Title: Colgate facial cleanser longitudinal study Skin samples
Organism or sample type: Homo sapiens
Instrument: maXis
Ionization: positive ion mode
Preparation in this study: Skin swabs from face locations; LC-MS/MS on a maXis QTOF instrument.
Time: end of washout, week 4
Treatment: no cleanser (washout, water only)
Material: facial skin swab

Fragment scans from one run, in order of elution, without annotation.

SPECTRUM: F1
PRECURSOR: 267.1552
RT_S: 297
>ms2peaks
> 95.086 | 15
> 101.057 | 17
> 113.131 | 17
> 135.080 | 9
> 138.088 | 10
> 149.133 | 17
> 163.113 | 22
> 167.101 | 14
> 173.132 | 15
> 179.019 | 16
> 181.080 | 15
> 182.053 | 20
> 185.136 | 12
> 193.077 | 12
> 213.072 | 11
> 220.871 | 11
> 224.062 | 9
> 227.187 | 15
> 249.150 | 9
> 249.220 | 7
> 251.128 | 11
> 267.153 | 100
//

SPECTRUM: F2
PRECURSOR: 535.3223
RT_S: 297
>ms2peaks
> 93.070 | 16
> 127.117 | 16
> 137.136 | 12
> 159.104 | 13
> 169.119 | 11
> 175.111 | 10
> 184.075 | 21
> 217.078 | 9
> 221.018 | 9
> 225.095 | 12
> 227.120 | 17
> 241.090 | 10
> 245.052 | 10
> 252.126 | 11
> 261.161 | 13
> 269.201 | 14
> 277.119 | 14
> 284.159 | 12
> 299.200 | 10
> 307.195 | 15
> 309.174 | 16
> 311.156 | 14
> 325.124 | 10
> 325.247 | 11
> 333.164 | 10
> 333.200 | 21
> 335.196 | 18
> 369.232 | 11
> 370.142 | 10
> 433.727 | 10
> 452.269 | 10
> 519.308 | 12
> 519.349 | 12
> 533.304 | 54
> 533.362 | 24
> 535.329 | 100
//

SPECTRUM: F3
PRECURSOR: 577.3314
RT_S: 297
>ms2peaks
> 95.051 | 17
> 165.087 | 20
> 166.055 | 13
> 173.089 | 12
> 175.112 | 14
> 183.099 | 20
> 191.098 | 14
> 203.100 | 13
> 215.190 | 12
> 249.149 | 18
> 265.139 | 27
> 267.155 | 14
> 277.140 | 36
> 295.092 | 13
> 317.130 | 21
> 319.183 | 21
> 321.205 | 14
> 331.139 | 13
> 331.217 | 13
> 335.242 | 14
> 344.231 | 13
> 351.171 | 28
> 363.214 | 17
> 401.206 | 13
> 408.240 | 16
> 419.235 | 27
> 420.234 | 24
> 462.253 | 16
> 519.298 | 15
> 523.322 | 20
> 557.295 | 16
> 559.330 | 12
> 560.342 | 12
> 575.313 | 53
> 575.355 | 47
> 577.330 | 100
//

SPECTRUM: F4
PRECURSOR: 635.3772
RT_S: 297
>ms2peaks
> 121.095 | 14
> 122.102 | 16
> 123.083 | 19
> 125.092 | 16
> 133.082 | 22
> 153.091 | 17
> 159.119 | 18
> 177.124 | 16
> 181.121 | 15
> 191.110 | 16
> 193.156 | 19
> 195.115 | 15
> 224.163 | 17
> 225.105 | 17
> 249.146 | 17
> 291.153 | 24
> 307.146 | 22
> 309.214 | 22
> 317.168 | 21
> 319.188 | 17
> 329.109 | 17
> 335.217 | 16
> 337.088 | 21
> 343.239 | 18
> 347.224 | 20
> 349.204 | 16
> 353.243 | 14
> 383.221 | 17
> 431.239 | 18
> 517.289 | 21
> 524.314 | 18
> 535.312 | 24
> 561.220 | 15
> 592.370 | 16
> 598.410 | 19
> 633.352 | 100
//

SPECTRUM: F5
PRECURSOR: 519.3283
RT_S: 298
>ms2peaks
> 95.090 | 10
> 98.983 | 8
> 109.056 | 7
> 113.054 | 7
> 125.105 | 11
> 133.098 | 10
> 183.085 | 10
> 192.073 | 8
> 193.162 | 8
> 194.131 | 14
> 195.096 | 8
> 203.136 | 8
> 240.080 | 7
> 245.151 | 8
> 249.111 | 11
> 267.106 | 8
> 267.165 | 10
> 279.112 | 9
> 279.224 | 8
> 288.125 | 7
> 297.101 | 8
> 309.168 | 14
> 317.137 | 9
> 331.193 | 7
> 336.200 | 9
> 364.227 | 7
> 375.216 | 9
> 446.272 | 9
> 461.273 | 7
> 461.321 | 7
> 471.324 | 8
> 485.335 | 8
> 500.353 | 8
> 517.275 | 16
> 517.317 | 56
> 519.322 | 100
//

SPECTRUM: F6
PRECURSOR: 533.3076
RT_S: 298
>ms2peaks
> 107.100 | 27
> 131.089 | 20
> 153.093 | 24
> 167.078 | 18
> 185.129 | 18
> 197.135 | 27
> 207.102 | 16
> 211.194 | 26
> 233.085 | 18
> 235.148 | 24
> 235.181 | 27
> 249.148 | 17
> 258.118 | 16
> 261.119 | 17
> 264.076 | 19
> 276.059 | 23
> 277.184 | 21
> 279.158 | 32
> 279.205 | 23
> 295.216 | 22
> 305.210 | 16
> 339.193 | 22
> 355.087 | 17
> 355.189 | 24
> 391.204 | 18
> 415.249 | 24
> 417.228 | 31
> 439.309 | 20
> 475.286 | 31
> 499.290 | 32
> 515.307 | 20
> 517.338 | 17
> 531.151 | 17
> 531.304 | 60
> 531.354 | 48
> 533.308 | 100
//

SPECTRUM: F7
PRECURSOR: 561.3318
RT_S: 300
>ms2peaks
> 137.094 | 13
> 147.114 | 17
> 171.137 | 11
> 176.120 | 11
> 189.113 | 17
> 208.143 | 11
> 211.143 | 14
> 213.152 | 12
> 227.130 | 17
> 231.132 | 15
> 238.182 | 13
> 245.148 | 16
> 251.199 | 10
> 254.240 | 12
> 287.195 | 13
> 319.185 | 15
> 333.193 | 20
> 344.215 | 13
> 355.212 | 19
> 358.246 | 10
> 371.261 | 13
> 374.231 | 13
> 377.236 | 11
> 391.251 | 10
> 401.209 | 13
> 415.234 | 20
> 419.239 | 14
> 445.245 | 11
> 446.254 | 12
> 503.296 | 13
> 509.344 | 13
> 523.352 | 11
> 543.301 | 11
> 559.324 | 42
> 559.359 | 24
> 561.336 | 100
//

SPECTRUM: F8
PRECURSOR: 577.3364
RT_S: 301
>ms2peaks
> 143.108 | 14
> 155.109 | 13
> 163.078 | 14
> 187.108 | 13
> 209.122 | 13
> 211.137 | 13
> 215.098 | 13
> 224.991 | 19
> 227.154 | 18
> 245.108 | 12
> 261.144 | 13
> 272.253 | 15
> 274.176 | 14
> 279.156 | 18
> 287.116 | 13
> 291.107 | 13
> 293.128 | 16
> 296.221 | 13
> 321.159 | 13
> 335.184 | 18
> 335.208 | 13
> 346.205 | 13
> 362.198 | 17
> 377.213 | 16
> 393.206 | 13
> 405.220 | 28
> 417.263 | 22
> 423.260 | 13
> 435.234 | 15
> 440.271 | 16
> 461.249 | 15
> 519.279 | 14
> 558.357 | 13
> 575.306 | 53
> 575.365 | 22
> 577.342 | 100
//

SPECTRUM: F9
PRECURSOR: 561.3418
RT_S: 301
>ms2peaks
> 83.050 | 11
> 93.063 | 9
> 103.077 | 8
> 111.082 | 9
> 149.096 | 12
> 163.073 | 10
> 196.097 | 10
> 207.090 | 9
> 231.138 | 11
> 237.099 | 10
> 238.194 | 12
> 241.085 | 10
> 277.140 | 8
> 289.140 | 9
> 313.254 | 13
> 340.257 | 9
> 345.199 | 15
> 346.071 | 8
> 356.809 | 8
> 367.238 | 10
> 375.215 | 13
> 385.220 | 10
> 395.236 | 10
> 401.207 | 8
> 403.257 | 20
> 420.212 | 9
> 431.201 | 8
> 447.269 | 11
> 462.294 | 11
> 463.260 | 10
> 477.353 | 8
> 527.367 | 8
> 543.323 | 18
> 559.285 | 22
> 559.333 | 22
> 561.337 | 100
//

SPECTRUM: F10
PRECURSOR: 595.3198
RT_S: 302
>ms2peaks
> 93.067 | 13
> 95.047 | 11
> 127.113 | 12
> 131.082 | 14
> 139.066 | 11
> 143.105 | 10
> 167.100 | 11
> 168.108 | 13
> 172.998 | 17
> 179.142 | 13
> 191.106 | 11
> 191.177 | 14
> 197.080 | 13
> 206.126 | 12
> 209.162 | 11
> 212.940 | 13
> 215.151 | 11
> 267.157 | 19
> 280.163 | 12
> 283.106 | 14
> 292.213 | 12
> 297.112 | 11
> 311.202 | 16
> 322.196 | 13
> 359.222 | 16
> 367.210 | 12
> 385.244 | 11
> 409.226 | 29
> 435.260 | 19
> 447.288 | 11
> 453.213 | 11
> 475.317 | 11
> 592.396 | 11
> 593.242 | 11
> 593.341 | 51
> 595.321 | 100
//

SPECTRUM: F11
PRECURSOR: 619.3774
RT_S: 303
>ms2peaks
> 123.113 | 16
> 131.070 | 20
> 166.091 | 15
> 191.096 | 15
> 209.084 | 15
> 215.912 | 20
> 225.114 | 16
> 229.926 | 18
> 240.058 | 14
> 245.936 | 22
> 248.920 | 16
> 251.136 | 14
> 252.924 | 17
> 273.168 | 14
> 274.926 | 28
> 292.925 | 21
> 309.949 | 16
> 311.944 | 15
> 327.968 | 18
> 331.959 | 26
> 339.220 | 14
> 342.188 | 14
> 351.968 | 18
> 355.172 | 16
> 375.209 | 15
> 383.179 | 14
> 393.970 | 17
> 516.259 | 14
> 540.005 | 100
> 599.344 | 18
> 601.355 | 18
> 603.335 | 15
> 616.401 | 19
> 617.377 | 42
> 617.462 | 19
> 619.371 | 93
//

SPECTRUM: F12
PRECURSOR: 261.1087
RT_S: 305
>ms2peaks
> 227.176 | 6
> 245.155 | 8
> 259.277 | 13
> 261.107 | 100
//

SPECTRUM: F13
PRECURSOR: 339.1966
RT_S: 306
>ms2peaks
> 125.101 | 13
> 139.991 | 4
> 148.075 | 12
> 153.089 | 10
> 161.127 | 8
> 171.064 | 7
> 174.139 | 9
> 176.110 | 8
> 181.124 | 9
> 184.076 | 11
> 195.138 | 10
> 199.060 | 8
> 203.175 | 11
> 205.162 | 7
> 219.168 | 9
> 235.166 | 9
> 243.076 | 9
> 249.115 | 12
> 254.114 | 6
> 277.154 | 15
> 277.207 | 11
> 285.065 | 13
> 287.198 | 9
> 293.210 | 7
> 301.174 | 8
> 302.215 | 6
> 303.218 | 14
> 304.233 | 8
> 319.230 | 6
> 320.211 | 4
> 321.244 | 9
> 334.153 | 8
> 337.105 | 17
> 337.196 | 6
> 337.234 | 51
> 339.200 | 100
//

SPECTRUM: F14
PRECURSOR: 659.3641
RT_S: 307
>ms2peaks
> 180.110 | 28
> 181.161 | 29
> 183.114 | 27
> 184.106 | 25
> 189.102 | 25
> 191.106 | 44
> 215.124 | 33
> 227.129 | 88
> 245.141 | 54
> 258.073 | 25
> 265.142 | 30
> 283.150 | 31
> 293.183 | 25
> 335.212 | 40
> 397.230 | 39
> 399.201 | 27
> 415.224 | 35
> 424.212 | 26
> 435.233 | 29
> 453.254 | 62
> 471.266 | 54
> 472.252 | 44
> 489.298 | 36
> 501.267 | 26
> 599.390 | 26
> 605.340 | 67
> 606.340 | 32
> 623.348 | 54
> 624.338 | 43
> 629.368 | 25
> 641.366 | 44
> 642.352 | 43
> 643.403 | 28
> 657.349 | 72
> 657.409 | 35
> 659.371 | 100
//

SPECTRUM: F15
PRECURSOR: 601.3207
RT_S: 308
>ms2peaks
> 83.050 | 28
> 141.094 | 31
> 145.083 | 32
> 149.062 | 39
> 153.093 | 37
> 164.998 | 36
> 172.107 | 33
> 177.114 | 34
> 189.117 | 27
> 213.049 | 27
> 217.141 | 31
> 223.134 | 32
> 227.131 | 59
> 239.184 | 30
> 246.143 | 37
> 317.177 | 28
> 318.180 | 28
> 333.226 | 39
> 335.191 | 38
> 335.222 | 38
> 362.267 | 35
> 378.271 | 30
> 380.218 | 52
> 395.200 | 36
> 396.225 | 33
> 397.231 | 78
> 398.232 | 44
> 399.216 | 28
> 413.227 | 92
> 441.098 | 32
> 541.341 | 48
> 583.314 | 100
> 585.380 | 31
> 598.349 | 85
> 599.327 | 53
> 599.363 | 39
//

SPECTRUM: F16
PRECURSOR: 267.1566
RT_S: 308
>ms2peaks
> 109.911 | 19
> 125.126 | 100
> 173.113 | 100
> 179.104 | 98
//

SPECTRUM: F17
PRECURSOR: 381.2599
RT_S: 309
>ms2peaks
> 93.067 | 5
> 99.045 | 6
> 141.058 | 5
> 169.124 | 3
> 193.081 | 4
> 221.118 | 4
> 227.100 | 3
> 229.841 | 4
> 243.130 | 3
> 251.169 | 2
> 254.155 | 7
> 263.115 | 3
> 277.177 | 4
> 281.135 | 4
> 295.151 | 5
> 299.138 | 4
> 301.145 | 7
> 303.234 | 3
> 312.092 | 4
> 327.273 | 3
> 336.213 | 3
> 337.242 | 6
> 338.229 | 5
> 341.691 | 4
> 344.245 | 5
> 347.245 | 3
> 363.205 | 6
> 363.244 | 3
> 365.155 | 3
> 365.222 | 5
> 375.241 | 4
> 375.965 | 3
> 379.172 | 4
> 379.204 | 4
> 379.239 | 17
> 381.259 | 100
//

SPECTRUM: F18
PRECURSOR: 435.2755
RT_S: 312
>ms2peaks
> 92.064 | 49
> 119.081 | 57
> 121.039 | 31
> 135.114 | 24
> 145.099 | 27
> 173.088 | 36
> 183.124 | 23
> 199.134 | 39
> 201.158 | 24
> 213.046 | 26
> 215.120 | 27
> 223.138 | 34
> 225.115 | 31
> 227.122 | 24
> 234.116 | 22
> 256.161 | 24
> 260.047 | 26
> 279.197 | 28
> 279.239 | 24
> 281.111 | 26
> 303.118 | 25
> 309.055 | 24
> 323.070 | 21
> 327.145 | 23
> 335.190 | 39
> 337.153 | 29
> 337.241 | 38
> 354.190 | 25
> 377.176 | 27
> 383.296 | 28
> 400.219 | 25
> 404.253 | 33
> 416.242 | 32
> 417.279 | 100
> 418.263 | 61
> 433.253 | 78
//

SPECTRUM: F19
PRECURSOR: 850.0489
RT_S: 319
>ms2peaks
> 197.059 | 2
> 227.922 | 5
> 232.926 | 3
> 236.971 | 3
> 245.133 | 3
> 247.933 | 2
> 248.920 | 3
> 249.927 | 2
> 250.917 | 2
> 258.960 | 2
> 289.133 | 3
> 298.911 | 2
> 299.926 | 4
> 319.942 | 4
> 339.948 | 3
> 368.982 | 3
> 439.995 | 2
> 451.940 | 4
> 543.964 | 5
> 563.971 | 4
> 583.964 | 3
> 635.970 | 2
> 655.968 | 4
> 675.990 | 12
> 676.995 | 2
> 808.005 | 100
> 809.008 | 19
> 810.001 | 5
> 847.566 | 2
> 850.052 | 34
//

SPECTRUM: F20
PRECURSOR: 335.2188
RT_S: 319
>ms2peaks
> 81.070 | 53
> 99.045 | 73
> 119.086 | 100
> 135.111 | 62
> 151.099 | 50
> 163.108 | 52
> 173.093 | 37
> 198.152 | 56
> 202.178 | 67
> 205.157 | 60
> 225.215 | 34
> 231.147 | 50
> 246.143 | 34
> 263.175 | 46
> 279.138 | 42
> 289.219 | 49
> 291.202 | 35
> 292.973 | 38
> 317.203 | 43
> 319.224 | 90
> 333.206 | 55
//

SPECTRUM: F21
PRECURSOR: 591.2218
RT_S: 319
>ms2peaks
> 113.057 | 21
> 114.086 | 21
> 155.109 | 20
> 160.049 | 25
> 163.072 | 26
> 175.068 | 25
> 189.090 | 100
> 195.120 | 21
> 199.116 | 37
> 201.097 | 19
> 203.105 | 45
> 205.041 | 20
> 207.140 | 24
> 208.150 | 20
> 209.113 | 23
> 213.118 | 24
> 223.114 | 20
> 245.139 | 26
> 247.058 | 89
> 249.111 | 25
> 261.152 | 27
> 265.061 | 19
> 266.149 | 21
> 279.162 | 23
> 279.205 | 22
> 287.159 | 20
> 303.125 | 36
> 309.205 | 27
> 311.124 | 36
> 327.099 | 28
> 331.216 | 21
> 333.201 | 19
> 367.227 | 23
> 402.234 | 19
> 588.346 | 19
> 589.328 | 27
//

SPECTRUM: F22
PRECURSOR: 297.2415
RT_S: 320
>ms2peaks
> 95.089 | 30
> 97.103 | 26
> 120.087 | 17
> 121.109 | 26
> 125.098 | 25
> 127.113 | 33
> 133.104 | 30
> 135.116 | 20
> 139.106 | 18
> 141.123 | 19
> 155.104 | 21
> 161.127 | 25
> 171.126 | 22
> 172.111 | 16
> 175.100 | 14
> 175.149 | 15
> 196.182 | 26
> 199.091 | 21
> 202.173 | 27
> 205.166 | 26
> 219.212 | 31
> 220.211 | 14
> 235.196 | 26
> 256.081 | 19
> 257.244 | 30
> 259.210 | 38
> 268.261 | 34
> 277.219 | 51
> 278.215 | 40
> 279.189 | 13
> 279.229 | 100
> 280.188 | 16
> 280.234 | 26
> 281.153 | 13
> 281.211 | 16
> 295.225 | 44
//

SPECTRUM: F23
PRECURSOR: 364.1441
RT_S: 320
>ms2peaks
> 104.071 | 86
> 109.061 | 68
> 109.100 | 43
> 111.079 | 72
> 135.112 | 52
> 152.104 | 100
> 164.077 | 57
> 173.129 | 69
> 183.104 | 38
> 195.089 | 73
> 195.137 | 62
> 196.101 | 73
> 207.134 | 83
> 210.031 | 29
> 218.192 | 55
> 229.077 | 49
> 229.933 | 26
> 249.143 | 54
> 259.171 | 72
> 265.223 | 37
> 285.182 | 79
> 300.160 | 44
> 301.217 | 64
> 303.268 | 45
> 319.150 | 34
> 319.226 | 51
> 341.127 | 56
> 342.180 | 53
> 346.205 | 39
> 346.247 | 69
> 347.182 | 38
> 359.140 | 60
//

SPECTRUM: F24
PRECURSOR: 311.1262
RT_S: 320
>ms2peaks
> 93.071 | 38
> 97.097 | 15
> 99.084 | 61
> 100.076 | 19
> 117.066 | 15
> 123.122 | 16
> 142.094 | 12
> 142.938 | 19
> 151.109 | 19
> 161.098 | 17
> 175.054 | 16
> 175.101 | 17
> 178.126 | 22
> 193.121 | 10
> 194.129 | 15
> 201.127 | 13
> 211.171 | 23
> 216.104 | 24
> 225.147 | 15
> 227.046 | 10
> 246.199 | 18
> 247.210 | 10
> 250.189 | 13
> 251.157 | 17
> 264.164 | 19
> 273.200 | 11
> 275.192 | 31
> 278.224 | 14
> 287.053 | 13
> 293.168 | 14
> 293.200 | 13
> 295.193 | 13
> 295.224 | 17
> 309.175 | 11
> 309.203 | 12
> 311.124 | 100
//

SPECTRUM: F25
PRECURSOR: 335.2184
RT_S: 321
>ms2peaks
> 179.062 | 7
> 187.096 | 3
> 195.009 | 6
> 221.115 | 2
> 248.146 | 5
> 262.149 | 5
> 271.244 | 6
> 274.221 | 5
> 275.201 | 4
> 319.216 | 7
> 319.278 | 6
> 333.195 | 9
> 335.218 | 100
//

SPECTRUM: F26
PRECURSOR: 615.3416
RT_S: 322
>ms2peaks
> 93.066 | 34
> 160.107 | 34
> 163.079 | 56
> 166.099 | 40
> 175.133 | 39
> 177.097 | 41
> 178.059 | 41
> 179.144 | 43
> 190.962 | 44
> 209.142 | 41
> 211.169 | 39
> 216.132 | 48
> 223.092 | 35
> 227.157 | 38
> 233.146 | 42
> 291.209 | 49
> 299.128 | 35
> 301.291 | 56
> 335.190 | 38
> 340.102 | 34
> 366.215 | 38
> 397.224 | 34
> 423.248 | 67
> 451.221 | 35
> 475.245 | 42
> 545.268 | 35
> 577.412 | 34
> 579.330 | 38
> 580.297 | 34
> 595.365 | 34
> 598.326 | 35
> 599.351 | 74
> 601.359 | 35
> 613.333 | 51
> 613.374 | 58
> 615.333 | 100
//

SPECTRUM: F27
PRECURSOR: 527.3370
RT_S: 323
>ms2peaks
> 93.068 | 78
> 111.083 | 52
> 125.095 | 73
> 132.114 | 92
> 135.081 | 52
> 165.092 | 74
> 173.141 | 75
> 175.077 | 97
> 176.156 | 64
> 191.102 | 67
> 191.145 | 69
> 193.096 | 64
> 218.163 | 80
> 224.172 | 69
> 225.112 | 63
> 227.167 | 87
> 243.156 | 83
> 257.201 | 54
> 259.177 | 53
> 261.191 | 72
> 271.203 | 50
> 277.180 | 51
> 288.156 | 72
> 301.291 | 55
> 331.066 | 57
> 335.216 | 53
> 365.193 | 56
> 369.253 | 55
> 389.276 | 74
> 403.328 | 60
> 439.220 | 52
> 461.321 | 57
> 466.381 | 52
> 474.361 | 52
> 509.297 | 100
> 525.350 | 70
//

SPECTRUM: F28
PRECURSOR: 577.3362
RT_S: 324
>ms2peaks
> 101.057 | 15
> 162.081 | 27
> 165.089 | 19
> 170.023 | 12
> 179.136 | 16
> 193.115 | 18
> 223.045 | 16
> 229.141 | 13
> 257.153 | 14
> 258.986 | 12
> 261.106 | 41
> 262.130 | 13
> 263.077 | 17
> 263.127 | 14
> 265.137 | 19
> 265.173 | 23
> 267.154 | 28
> 269.177 | 12
> 276.178 | 16
> 333.208 | 25
> 335.216 | 21
> 337.106 | 72
> 341.094 | 12
> 349.196 | 15
> 361.198 | 25
> 377.234 | 14
> 381.237 | 15
> 397.221 | 12
> 435.251 | 17
> 501.329 | 15
> 508.287 | 13
> 519.289 | 17
> 556.310 | 19
> 575.301 | 20
> 575.344 | 28
> 577.335 | 100
//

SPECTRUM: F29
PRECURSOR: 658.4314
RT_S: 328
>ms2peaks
> 225.219 | 3
> 278.280 | 7
> 279.279 | 2
> 291.275 | 2
> 306.280 | 3
> 308.291 | 47
> 309.294 | 6
> 326.267 | 2
> 326.303 | 17
> 337.104 | 3
> 338.105 | 3
> 339.108 | 4
> 341.118 | 4
> 342.244 | 2
> 343.224 | 3
> 344.313 | 100
> 345.198 | 3
> 345.318 | 19
//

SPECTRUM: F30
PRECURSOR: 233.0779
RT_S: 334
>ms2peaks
> 149.964 | 27
> 233.081 | 100
//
